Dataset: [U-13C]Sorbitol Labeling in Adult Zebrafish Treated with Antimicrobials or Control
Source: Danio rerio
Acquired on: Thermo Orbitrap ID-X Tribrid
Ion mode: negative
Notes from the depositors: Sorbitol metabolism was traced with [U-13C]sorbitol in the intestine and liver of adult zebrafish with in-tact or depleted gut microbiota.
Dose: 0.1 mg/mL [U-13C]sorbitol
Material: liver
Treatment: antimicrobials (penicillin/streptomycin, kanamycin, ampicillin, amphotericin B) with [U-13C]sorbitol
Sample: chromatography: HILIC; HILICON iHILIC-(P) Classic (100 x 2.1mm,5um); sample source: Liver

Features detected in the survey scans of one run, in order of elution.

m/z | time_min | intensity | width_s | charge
99.020 | 3.55 | 4.6e3 | 10 | -
111.009 | 3.56 | 3.7e3 | 7 | -
215.049 | 3.57 | 3.9e3 | 10 | -
82.954 | 3.57 | 3.0e3 | 8 | -
73.030 | 3.59 | 8.5e4 | 8 | -
157.123 | 3.59 | 4.0e4 | 10 | -
114.936 | 3.59 | 1.2e4 | 7 | -
134.866 | 3.59 | 4.2e3 | 13 | -
141.019 | 3.60 | 9.0e3 | 8 | -
156.998 | 3.60 | 5.1e3 | 21 | -
147.030 | 3.61 | 3.4e3 | 14 | -
73.030 | 3.63 | 8.8e4 | 4 | 1
75.009 | 3.63 | 7.6e3 | 16 | -
100.023 | 3.63 | 3.4e3 | 5 | -
141.020 | 3.66 | 1.0e4 | 8 | -
100.022 | 3.66 | 5.5e3 | 9 | -
155.005 | 3.66 | 3.9e3 | 56 | -
111.020 | 3.68 | 1.8e4 | 11 | -
325.065 | 3.69 | 4.8e3 | 8 | 1
199.170 | 3.69 | 3.6e3 | 108 | -
114.936 | 3.70 | 9.8e3 | 7 | -
144.012 | 3.70 | 8.9e3 | 11 | -
185.009 | 3.70 | 7.8e3 | 8 | -
73.030 | 3.71 | 5.4e4 | 2 | -
101.061 | 3.71 | 4.7e3 | 3 | -
122.025 | 3.72 | 1.3e4 | 10 | 1
131.071 | 3.72 | 7.1e3 | 10 | -
151.043 | 3.72 | 5.8e3 | 16 | -
147.030 | 3.73 | 3.6e3 | 5 | -
251.078 | 3.75 | 6.9e3 | 9 | -
111.009 | 3.76 | 4.4e3 | 5 | -
169.012 | 3.76 | 3.2e3 | 7 | -
180.031 | 3.78 | 3.2e3 | 6 | -
142.998 | 3.79 | 3.0e3 | 7 | -
118.993 | 3.80 | 1.4e4 | 86 | -
164.002 | 3.80 | 3.3e3 | 11 | -
88.004 | 3.83 | 4.2e3 | 48 | -
173.423 | 3.83 | 3.0e3 | 10 | -
151.043 | 3.84 | 5.0e3 | 13 | -
92.025 | 3.85 | 4.5e3 | 11 | -
162.982 | 3.86 | 4.2e4 | 21 | -
114.936 | 3.86 | 9.6e3 | 6 | -
243.984 | 3.86 | 3.2e3 | 6 | 1
76.970 | 3.88 | 3.7e3 | 3 | -
142.020 | 3.89 | 1.6e4 | 95 | -
99.008 | 3.89 | 7.0e3 | 4 | -
117.056 | 3.89 | 4.0e3 | 21 | -
141.020 | 3.90 | 7.5e3 | 8 | -
358.105 | 3.91 | 4.7e3 | 8 | 1
147.030 | 3.91 | 3.9e3 | 23 | -
205.098 | 3.92 | 4.2e3 | 10 | -
101.024 | 3.93 | 7.0e4 | 4 | -
171.114 | 3.93 | 8.1e3 | 14 | 1
162.982 | 3.94 | 3.6e4 | 11 | -
120.038 | 3.94 | 2.5e4 | 42 | -
173.082 | 3.94 | 1.2e4 | 12 | 1
142.998 | 3.94 | 3.0e3 | 9 | -
357.102 | 3.95 | 2.5e4 | 7 | -
131.035 | 3.95 | 6.3e3 | 22 | -
141.021 | 3.95 | 4.4e3 | 3 | -
254.096 | 3.96 | 4.9e3 | 11 | -
141.020 | 3.98 | 7.6e3 | 8 | -
114.936 | 3.98 | 7.5e3 | 3 | -
172.958 | 4.00 | 3.0e3 | 2 | -
68.996 | 4.02 | 3.1e4 | 112 | -
142.998 | 4.02 | 4.6e3 | 4 | -
193.071 | 4.02 | 4.4e3 | 10 | -
114.936 | 4.03 | 1.0e4 | 7 | -
208.985 | 4.04 | 5.6e3 | 72 | -
142.998 | 4.06 | 3.8e3 | 4 | -
305.012 | 4.06 | 3.4e3 | 18 | -
141.021 | 4.08 | 4.3e3 | 5 | -
94.981 | 4.09 | 8.5e4 | 17 | -
99.009 | 4.09 | 2.3e4 | 21 | -
139.037 | 4.09 | 5.3e3 | 10 | -
111.009 | 4.10 | 8.8e3 | 28 | -
71.014 | 4.11 | 5.9e4 | 10 | -
215.128 | 4.11 | 4.5e3 | 8 | -
173.424 | 4.11 | 2.9e3 | 10 | -
162.982 | 4.13 | 3.6e4 | 4 | -
147.030 | 4.13 | 3.4e3 | 10 | -
73.030 | 4.14 | 4.7e4 | 4 | -
143.035 | 4.14 | 6.2e3 | 67 | -
99.009 | 4.15 | 2.0e4 | 7 | -
141.020 | 4.15 | 7.5e3 | 17 | -
166.054 | 4.18 | 3.7e3 | 23 | -
142.998 | 4.18 | 3.0e3 | 13 | -
120.038 | 4.19 | 2.7e4 | 8 | -
71.014 | 4.19 | 1.8e4 | 5 | -
119.947 | 4.19 | 5.7e3 | 5 | -
88.041 | 4.19 | 4.5e3 | 5 | -
162.982 | 4.20 | 4.1e4 | 5 | -
129.092 | 4.20 | 3.3e3 | 60 | -
75.009 | 4.20 | 3.0e3 | 5 | -
128.035 | 4.21 | 2.0e4 | 15 | -
111.020 | 4.21 | 3.9e3 | 10 | -
126.905 | 4.23 | 7.2e3 | 8 | -
101.061 | 4.23 | 4.2e3 | 7 | -
117.019 | 4.24 | 4.2e3 | 81 | -
173.424 | 4.25 | 3.1e3 | 7 | -
141.020 | 4.26 | 8.0e3 | 20 | -
151.043 | 4.26 | 6.2e3 | 17 | -
169.098 | 4.26 | 4.9e3 | 60 | -
343.086 | 4.26 | 3.6e3 | 10 | 1
254.022 | 4.26 | 3.0e3 | 8 | -
258.044 | 4.28 | 5.3e3 | 8 | -
295.193 | 4.28 | 3.2e3 | 5 | -
120.038 | 4.29 | 1.9e4 | 4 | -
143.991 | 4.29 | 1.4e4 | 14 | -
162.940 | 4.30 | 9.7e3 | 12 | -
231.943 | 4.31 | 2.0e4 | 14 | -
316.921 | 4.31 | 6.2e3 | 14 | -
177.908 | 4.32 | 3.0e3 | 14 | -
124.984 | 4.33 | 9.4e4 | 9 | -
209.949 | 4.33 | 6.3e4 | 8 | -
161.913 | 4.33 | 1.7e4 | 10 | -
114.936 | 4.33 | 1.2e4 | 9 | -
225.926 | 4.33 | 1.0e4 | 12 | -
273.076 | 4.33 | 6.1e3 | 14 | -
211.946 | 4.33 | 4.7e3 | 12 | -
243.899 | 4.33 | 4.0e3 | 10 | -
210.949 | 4.33 | 3.9e3 | 12 | 1
244.897 | 4.33 | 3.6e3 | 11 | -
146.962 | 4.34 | 3.1e3 | 13 | -
119.032 | 4.34 | 2.9e3 | 3 | -
174.956 | 4.35 | 5.5e3 | 48 | -
200.052 | 4.35 | 4.2e3 | 11 | -
254.008 | 4.35 | 3.1e3 | 8 | -
146.969 | 4.37 | 5.2e3 | 18 | -
142.998 | 4.37 | 3.1e3 | 10 | -
162.982 | 4.38 | 3.7e4 | 27 | -
237.008 | 4.39 | 3.6e3 | 22 | -
148.970 | 4.39 | 3.3e3 | 17 | -
99.009 | 4.42 | 8.3e3 | 8 | -
236.005 | 4.43 | 8.3e4 | 26 | -
147.066 | 4.43 | 1.0e4 | 13 | -
256.019 | 4.44 | 4.2e3 | 27 | -
217.119 | 4.45 | 3.8e3 | 22 | -
123.902 | 4.46 | 4.0e4 | 91 | -
125.899 | 4.46 | 6.1e3 | 4 | -
147.030 | 4.46 | 4.0e3 | 8 | -
112.052 | 4.47 | 1.9e4 | 21 | -
114.936 | 4.47 | 1.1e4 | 11 | -
117.019 | 4.47 | 4.0e3 | 24 | -
173.423 | 4.47 | 3.1e3 | 12 | -
221.030 | 4.47 | 3.0e3 | 11 | -
99.020 | 4.48 | 4.9e3 | 5 | -
185.043 | 4.49 | 3.4e3 | 10 | -
111.020 | 4.49 | 3.3e3 | 10 | -
96.970 | 4.50 | 3.6e3 | 6 | -
119.037 | 4.52 | 1.8e4 | 16 | -
141.020 | 4.52 | 1.2e4 | 16 | 1
254.022 | 4.52 | 4.5e3 | 5 | -
155.005 | 4.52 | 3.5e3 | 12 | -
112.987 | 4.53 | 7.6e3 | 15 | -
76.970 | 4.53 | 3.5e3 | 8 | -
99.009 | 4.55 | 1.6e4 | 5 | 1
130.051 | 4.55 | 5.1e3 | 14 | -
142.998 | 4.55 | 4.0e3 | 5 | -
166.018 | 4.56 | 3.7e4 | 9 | 1
119.947 | 4.56 | 4.6e3 | 11 | -
99.009 | 4.57 | 2.4e4 | 2 | -
88.040 | 4.59 | 8.2e3 | 42 | -
253.031 | 4.59 | 7.9e3 | 31 | 1
142.998 | 4.59 | 3.4e3 | 2 | -
281.099 | 4.60 | 1.2e4 | 10 | 1
147.030 | 4.60 | 5.2e3 | 7 | -
263.023 | 4.61 | 5.0e3 | 10 | -
214.021 | 4.62 | 9.4e3 | 8 | -
305.012 | 4.62 | 4.3e3 | 22 | -
166.054 | 4.62 | 3.6e3 | 5 | -
179.067 | 4.63 | 4.3e3 | 12 | -
87.045 | 4.63 | 3.2e3 | 26 | -
94.981 | 4.64 | 3.5e4 | 18 | -
142.998 | 4.64 | 4.9e3 | 3 | -
119.038 | 4.65 | 8.1e3 | 14 | -
166.054 | 4.65 | 3.1e3 | 8 | -
218.103 | 4.66 | 5.2e4 | 9 | 1
114.936 | 4.66 | 9.6e3 | 12 | -
214.023 | 4.66 | 5.5e3 | 4 | -
152.048 | 4.66 | 3.9e3 | 4 | -
172.958 | 4.66 | 3.1e3 | 8 | -
147.030 | 4.67 | 5.1e3 | 10 | -
117.056 | 4.67 | 4.5e3 | 8 | -
129.019 | 4.68 | 3.1e4 | 15 | 1
177.096 | 4.68 | 1.1e4 | 6 | 1
173.009 | 4.68 | 8.4e3 | 19 | 1
208.985 | 4.68 | 6.4e3 | 14 | -
118.993 | 4.68 | 5.6e3 | 5 | -
226.012 | 4.68 | 5.2e3 | 12 | -
111.009 | 4.69 | 1.5e4 | 10 | 1
142.998 | 4.69 | 5.9e3 | 4 | -
190.035 | 4.69 | 4.9e3 | 16 | 1
99.009 | 4.70 | 4.3e4 | 10 | -
102.056 | 4.70 | 1.6e4 | 9 | -
99.045 | 4.70 | 1.1e4 | 8 | -
152.048 | 4.70 | 4.1e3 | 4 | -
165.019 | 4.71 | 6.4e3 | 9 | -
208.987 | 4.71 | 4.0e3 | 5 | -
141.013 | 4.71 | 3.5e3 | 4 | -
